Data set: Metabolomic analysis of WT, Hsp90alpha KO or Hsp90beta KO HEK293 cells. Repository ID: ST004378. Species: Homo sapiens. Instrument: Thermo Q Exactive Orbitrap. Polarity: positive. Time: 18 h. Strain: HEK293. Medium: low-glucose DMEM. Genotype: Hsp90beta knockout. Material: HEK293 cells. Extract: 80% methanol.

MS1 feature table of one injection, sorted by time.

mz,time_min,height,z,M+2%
128.143,7.99,4.2e4,-,-
298.161,7.99,4.1e4,-,-
367.057,7.99,3.0e4,-,-
116.064,8.01,1.9e5,-,-
370.182,8.01,1.7e5,1,-
372.198,8.01,1.3e5,1,-
392.164,8.01,8.2e4,-,-
408.141,8.01,7.9e4,-,-
112.191,8.01,7.7e4,-,-
271.096,8.01,6.0e4,-,-
96.081,8.01,5.5e4,-,-
430.123,8.01,3.8e4,-,-
305.057,8.01,3.7e4,-,-
82.945,8.01,3.0e4,-,-
214.056,8.01,2.8e4,-,-
386.160,8.03,2.5e5,1,-
331.117,8.03,1.3e5,-,-
120.154,8.03,7.6e4,-,-
267.058,8.03,5.2e4,-,-
311.074,8.03,3.6e4,-,-
314.128,8.03,3.5e4,-,-
176.071,8.03,3.3e4,-,-
392.287,8.03,3.2e4,-,-
110.325,8.03,2.8e4,-,-
155.557,8.05,7.6e4,-,-
243.408,8.05,6.1e4,-,-
122.277,8.05,5.5e4,-,-
428.107,8.05,4.8e4,-,-
245.012,8.05,4.8e4,-,-
114.106,8.07,2.6e5,-,-
116.077,8.07,2.3e5,-,-
87.355,8.07,1.5e5,-,-
297.079,8.07,1.3e5,-,-
505.211,8.07,7.6e4,-,-
390.160,8.07,5.3e4,-,-
326.612,8.07,5.0e4,-,-
499.207,8.09,2.8e5,1,22
159.113,8.09,2.1e5,-,-
390.148,8.09,1.9e5,1,-
269.080,8.09,1.9e5,-,-
